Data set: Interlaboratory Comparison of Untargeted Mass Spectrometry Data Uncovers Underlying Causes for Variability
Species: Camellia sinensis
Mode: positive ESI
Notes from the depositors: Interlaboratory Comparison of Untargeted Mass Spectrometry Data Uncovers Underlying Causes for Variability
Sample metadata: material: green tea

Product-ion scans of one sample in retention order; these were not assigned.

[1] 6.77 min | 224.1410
picco 165.0555: 999
picco 121.0653: 275
picco 93.0700: 265
picco 101.9509: 142
picco 166.0565: 113
picco 79.0540: 78
picco 119.0494: 45
picco 60.0799: 41
picco 94.0716: 33
picco 99.9692: 31

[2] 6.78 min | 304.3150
picco 212.2379: 999
picco 91.0552: 400
picco 139.0378: 326
picco 213.2409: 114
picco 143.0289: 96
picco 109.1022: 49
picco 139.0742: 47
picco 287.1476: 47
picco 245.1230: 47
picco 248.1460: 46

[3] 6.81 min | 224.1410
picco 165.0560: 999
picco 121.0648: 353
picco 93.0698: 289
picco 101.9508: 213
picco 166.0593: 122
picco 100.1129: 82
picco 182.9636: 45
picco 79.0531: 43
picco 119.0522: 32
picco 142.9747: 30

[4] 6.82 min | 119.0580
picco 91.0549: 999
picco 77.0393: 125
picco 92.0606: 82
picco 79.0565: 41

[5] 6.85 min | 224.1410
picco 165.0556: 999
picco 93.0704: 334
picco 121.0658: 320
picco 101.9501: 234
picco 166.0599: 141
picco 79.0555: 64
picco 100.1140: 61
picco 91.0544: 59
picco 119.0496: 48
picco 182.9636: 44

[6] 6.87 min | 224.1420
picco 165.0554: 999
picco 93.0710: 353
picco 121.0638: 291
picco 101.9508: 239
picco 79.0532: 164
picco 166.0574: 72
picco 142.9790: 57
picco 100.1101: 56

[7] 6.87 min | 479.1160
picco 337.2737: 999
picco 338.2756: 306
picco 396.1223: 48
picco 398.1251: 45
picco 121.1012: 37
picco 463.2777: 37
picco 154.9986: 36
picco 303.1031: 33
picco 398.1043: 33
picco 233.1442: 33

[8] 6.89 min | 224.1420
picco 165.0548: 999
picco 93.0701: 388
picco 121.0648: 356
picco 101.9509: 241
picco 79.0555: 116
picco 166.0597: 109
picco 119.0503: 85
picco 77.0367: 60
picco 58.0650: 49
picco 79.0470: 37

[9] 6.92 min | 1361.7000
picco 489.3701: 999
picco 507.3685: 486
picco 683.4211: 427
picco 419.3294: 311
picco 507.3912: 256
picco 1333.0253: 230
picco 1181.2358: 218
picco 1310.5509: 215
picco 339.0934: 198
picco 245.1026: 197

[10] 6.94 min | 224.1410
picco 165.0552: 999
picco 93.0706: 305
picco 121.0664: 233
picco 101.9509: 209
picco 166.0589: 126
picco 79.0540: 78
picco 119.0486: 77
picco 207.0313: 75
picco 94.0741: 45
picco 137.9636: 44

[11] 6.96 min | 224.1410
picco 165.0552: 999
picco 121.0652: 403
picco 93.0705: 370
picco 101.9514: 215
picco 166.0586: 123
picco 79.0546: 73
picco 207.0338: 70
picco 141.9369: 48
picco 94.0739: 46
picco 91.0546: 44

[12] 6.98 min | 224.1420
picco 165.0557: 999
picco 93.0706: 390
picco 121.0650: 279
picco 101.9499: 254
picco 79.0554: 78
picco 166.0583: 75
picco 137.9693: 48
picco 94.0720: 32
picco 122.0669: 31
picco 119.0489: 30

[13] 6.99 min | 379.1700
picco 119.0499: 999
picco 221.1156: 440
picco 120.0522: 85
picco 359.6841: 52
picco 85.0671: 49
picco 170.9344: 48
picco 109.1045: 40
picco 243.0952: 40
picco 278.1420: 33
picco 222.1229: 31

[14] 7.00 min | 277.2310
picco 135.1175: 999
picco 121.1014: 697
picco 107.0855: 509
picco 93.0700: 471
picco 149.1320: 455
picco 95.0860: 247
picco 79.0544: 199
picco 81.0701: 197
picco 109.1016: 155
picco 136.1205: 155

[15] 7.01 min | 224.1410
picco 165.0556: 999
picco 93.0703: 365
picco 121.0650: 284
picco 101.9505: 263
picco 166.0595: 125
picco 79.0551: 88
picco 100.1141: 85
picco 119.0492: 48
picco 58.0630: 46
picco 137.9662: 40

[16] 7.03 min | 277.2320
picco 121.1027: 999
picco 135.1163: 809
picco 93.0714: 515
picco 95.0862: 496
picco 81.0699: 342
picco 107.0866: 332
picco 156.8905: 312
picco 195.9314: 306
picco 149.1322: 291
picco 145.1021: 275

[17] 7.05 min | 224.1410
picco 165.0555: 999
picco 93.0705: 340
picco 121.0650: 295
picco 101.9509: 224
picco 144.1413: 121
picco 166.0581: 101
picco 79.0543: 71
picco 100.1145: 56
picco 142.9780: 43
picco 119.0490: 39

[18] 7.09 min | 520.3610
picco 184.0744: 999
picco 104.1077: 610
picco 502.3298: 278
picco 503.3333: 83
picco 481.3288: 65
picco 185.0773: 63
picco 105.1113: 41
picco 258.1087: 30

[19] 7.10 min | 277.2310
picco 135.1190: 999
picco 121.1025: 518
picco 107.0872: 478
picco 149.1327: 469
picco 201.0522: 416
picco 93.0699: 410
picco 81.0699: 274
picco 95.0880: 221
picco 133.1039: 204
picco 163.1475: 191

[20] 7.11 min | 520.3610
picco 184.0739: 999
picco 104.1079: 560
picco 502.3293: 220
picco 481.3307: 186
picco 482.3315: 83
picco 503.3287: 47
picco 105.1106: 43
picco 185.0808: 39
picco 185.0709: 38
picco 382.1618: 32

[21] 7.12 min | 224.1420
picco 165.0552: 999
picco 93.0699: 387
picco 121.0638: 362
picco 101.9495: 195
picco 166.0579: 124
picco 79.0544: 116
picco 58.0650: 62
picco 142.9762: 59
picco 119.0506: 56
picco 60.0814: 55

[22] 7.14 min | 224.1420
picco 165.0555: 999
picco 93.0705: 278
picco 121.0646: 220
picco 101.9502: 202
picco 119.0500: 68
picco 79.0554: 67
picco 166.0575: 56
picco 141.9359: 36
picco 60.0816: 32
picco 100.1113: 31

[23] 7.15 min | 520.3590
picco 184.0753: 999
picco 104.1075: 557
picco 502.3239: 111
picco 481.3281: 105
picco 398.1049: 97
picco 503.3264: 94
picco 397.1078: 93
picco 503.3443: 84
picco 185.0766: 83
picco 355.0812: 75

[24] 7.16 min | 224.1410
picco 165.0557: 999
picco 93.0702: 305
picco 121.0657: 294
picco 101.9493: 214
picco 166.0591: 125
picco 79.0553: 67
picco 91.0551: 50
picco 119.0520: 44
picco 60.0824: 34
picco 173.1328: 32

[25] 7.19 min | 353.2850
picco 261.2219: 999
picco 262.2249: 207
picco 243.2111: 188
picco 135.1178: 118
picco 163.1487: 105
picco 173.1333: 100
picco 149.1328: 99
picco 95.0862: 96
picco 121.1017: 95
picco 109.1015: 92

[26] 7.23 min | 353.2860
picco 261.2210: 999
picco 315.1953: 379
picco 187.1117: 374
picco 243.2118: 208
picco 262.2256: 129
picco 95.0863: 119
picco 149.1334: 102
picco 316.2014: 83
picco 123.1179: 83
picco 163.1482: 81

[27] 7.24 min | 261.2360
picco 136.9325: 999
picco 243.2096: 908
picco 135.1193: 761
picco 223.9824: 668
picco 244.2115: 657
picco 131.0880: 656
picco 133.1000: 629
picco 219.1700: 613
picco 105.0687: 550
picco 175.1481: 535

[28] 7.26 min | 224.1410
picco 165.0556: 999
picco 93.0710: 400
picco 121.0650: 300
picco 101.9507: 233
picco 79.0539: 80
picco 166.0603: 73
picco 119.0511: 41
picco 135.1088: 36
picco 182.9570: 35
picco 58.0657: 33

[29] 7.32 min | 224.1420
picco 165.0546: 999
picco 93.0699: 290
picco 121.0645: 289
picco 101.9500: 224
picco 166.0578: 100
picco 79.0539: 58
picco 122.0674: 48
picco 119.0500: 42
picco 99.9690: 35
picco 94.0748: 35

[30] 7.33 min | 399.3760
picco 296.2943: 999
picco 297.2972: 238
picco 283.2628: 147

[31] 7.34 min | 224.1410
picco 165.0547: 999
picco 121.0650: 327
picco 93.0692: 311
picco 101.9511: 215
picco 166.0586: 106
picco 79.0539: 70
picco 100.1124: 54
picco 122.0668: 37
picco 182.9587: 37
picco 137.9672: 36

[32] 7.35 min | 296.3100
picco 279.2322: 999
picco 198.1281: 933
picco 241.1338: 750
picco 256.2635: 571
picco 257.2681: 350
picco 137.0680: 294
picco 137.0598: 293
picco 145.1019: 289
picco 240.2423: 288
picco 151.1159: 282

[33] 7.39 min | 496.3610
picco 184.0743: 999
picco 104.1077: 638
picco 478.3282: 288
picco 479.3335: 90
picco 185.0761: 65
picco 258.1109: 38
picco 313.2729: 31

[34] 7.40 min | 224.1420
picco 165.0555: 999
picco 93.0704: 313
picco 121.0652: 274
picco 101.9502: 176
picco 166.0576: 167
picco 79.0548: 75
picco 138.9736: 41
picco 100.1124: 35
picco 60.0789: 33
picco 119.0451: 32

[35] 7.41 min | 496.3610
picco 184.0732: 999
picco 104.1072: 622
picco 478.3283: 269
picco 479.3310: 68
picco 185.0778: 62
picco 105.1110: 42

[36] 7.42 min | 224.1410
picco 165.0555: 999
picco 121.0656: 327
picco 93.0701: 249
picco 101.9509: 156
picco 79.0558: 107
picco 166.0606: 103
picco 100.1137: 63
picco 99.9680: 46
picco 119.0506: 37
picco 58.0648: 36

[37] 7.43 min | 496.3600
picco 184.0736: 999
picco 104.1077: 642
picco 478.3289: 224
picco 479.3391: 52
picco 478.3541: 50
picco 105.1119: 43
picco 86.0980: 41
picco 185.0798: 40
picco 479.3179: 35
picco 258.1077: 33

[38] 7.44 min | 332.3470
picco 240.2685: 999
picco 91.0555: 470
picco 241.2717: 219

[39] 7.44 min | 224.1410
picco 165.0556: 999
picco 93.0712: 314
picco 121.0651: 294
picco 101.9514: 207
picco 166.0612: 97
picco 79.0555: 62
picco 100.1119: 60
picco 99.9722: 37
picco 83.0855: 35
picco 142.9776: 33

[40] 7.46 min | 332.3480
picco 240.2693: 999
picco 91.0546: 472
picco 241.2742: 160

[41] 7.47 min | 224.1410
picco 165.0553: 999
picco 93.0698: 315
picco 121.0658: 298
picco 101.9511: 209
picco 166.0587: 77
picco 137.9653: 63
picco 79.0549: 57
picco 142.9774: 35

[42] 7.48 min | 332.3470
picco 240.2690: 999
picco 91.0548: 365
picco 241.2698: 112

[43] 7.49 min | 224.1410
picco 165.0551: 999
picco 93.0705: 295
picco 121.0651: 292
picco 101.9498: 160
picco 79.0542: 108
picco 166.0603: 103
picco 119.0495: 84
picco 100.1114: 81
picco 141.9342: 41
picco 182.9590: 41

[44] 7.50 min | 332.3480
picco 240.2697: 999
picco 91.0551: 412
picco 241.2684: 171
picco 92.0576: 56

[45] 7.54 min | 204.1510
picco 84.9598: 999
picco 124.9629: 370
picco 115.9676: 241
picco 165.9924: 197
picco 98.9614: 192
picco 176.0606: 166
picco 189.1183: 154
picco 116.0555: 96
picco 188.1072: 96
picco 121.0976: 91

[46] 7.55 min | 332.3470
picco 240.2689: 999
picco 91.0526: 287
picco 241.2701: 180
picco 91.0587: 134
picco 81.0707: 61
picco 293.2110: 52
picco 109.1028: 52
picco 58.0663: 48

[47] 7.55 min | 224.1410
picco 165.0558: 999
picco 93.0700: 372
picco 121.0653: 273
picco 101.9481: 153
picco 166.0603: 114
picco 79.0548: 81
picco 100.1125: 53
picco 119.0531: 33
picco 58.0649: 32

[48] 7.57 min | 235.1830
picco 179.1070: 999
picco 180.1115: 120
picco 195.0882: 118
picco 57.0704: 83
picco 138.0639: 67
picco 123.0437: 39
picco 219.1348: 32
picco 119.0485: 30

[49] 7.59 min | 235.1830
picco 179.1073: 999
picco 195.0898: 551
picco 138.0660: 321
picco 180.1093: 144
picco 177.0546: 142
picco 195.9318: 114
picco 179.0675: 108
picco 119.0479: 89
picco 154.9048: 61
picco 97.1006: 60

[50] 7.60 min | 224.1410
picco 165.0558: 999
picco 121.0667: 270
picco 93.0692: 238
picco 101.9492: 161
picco 60.0827: 101
picco 166.0565: 76
picco 100.1119: 59
picco 79.0553: 57
picco 99.9701: 43
picco 122.0661: 39

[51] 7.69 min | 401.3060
picco 283.2610: 999
picco 297.2951: 453
picco 311.3224: 366
picco 363.2351: 364
picco 173.1303: 326
picco 283.2746: 306
picco 129.0564: 300
picco 266.1119: 268
picco 81.0700: 203
picco 359.1417: 182

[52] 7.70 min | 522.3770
picco 184.0746: 999
picco 104.1074: 832
picco 504.3477: 330
picco 505.3501: 136
picco 481.3907: 80
picco 185.0792: 53
picco 483.3337: 49
picco 258.1108: 47
picco 339.2928: 36
picco 125.0927: 32

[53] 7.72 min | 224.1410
picco 165.0560: 999
picco 93.0710: 357
picco 121.0658: 231
picco 101.9508: 124
picco 166.0583: 65
picco 79.0567: 62
picco 60.0814: 51
picco 91.0554: 45
picco 182.9656: 34
picco 58.0642: 34

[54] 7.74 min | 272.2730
picco 255.2324: 999
picco 62.0596: 762
picco 254.2484: 312
picco 95.0864: 135
picco 211.2082: 127
picco 71.0842: 111
picco 256.2332: 99
picco 81.0701: 96
picco 85.1016: 74
picco 109.1012: 67

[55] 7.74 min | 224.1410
picco 165.0549: 999
picco 121.0656: 375
picco 93.0710: 329
picco 166.0605: 82
picco 101.9506: 75
picco 79.0531: 67
picco 58.0657: 59
picco 60.0824: 38
picco 91.0541: 38
picco 99.9683: 38

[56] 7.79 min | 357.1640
picco 317.2064: 999
picco 106.0506: 597
picco 319.0381: 313
picco 317.2239: 271
picco 88.0216: 253
picco 319.2834: 241
picco 93.0712: 224
picco 305.1375: 210
picco 318.2079: 193
picco 97.1041: 179

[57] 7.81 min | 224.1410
picco 165.0554: 999
picco 121.0660: 277
picco 105.0340: 272
picco 93.0696: 235
picco 101.9493: 160
picco 79.0548: 96
picco 147.0466: 79
picco 166.0608: 74
picco 58.0646: 70
picco 100.1128: 50

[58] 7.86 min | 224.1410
picco 165.0558: 999
picco 93.0704: 333
picco 121.0658: 260
picco 166.0598: 107
picco 101.9507: 85
picco 119.0480: 44
picco 105.0320: 35
picco 99.9702: 34

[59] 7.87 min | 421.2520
picco 321.1440: 999
picco 146.9828: 246
picco 221.0552: 134
picco 203.0445: 131
picco 322.1462: 116
picco 341.1752: 43

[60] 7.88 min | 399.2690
picco 199.0728: 999
picco 299.1624: 640
picco 101.0963: 258
picco 357.1465: 143
picco 83.0854: 135
picco 143.0121: 133
picco 200.0760: 80
picco 283.2616: 69
picco 296.2936: 58
picco 243.0972: 57
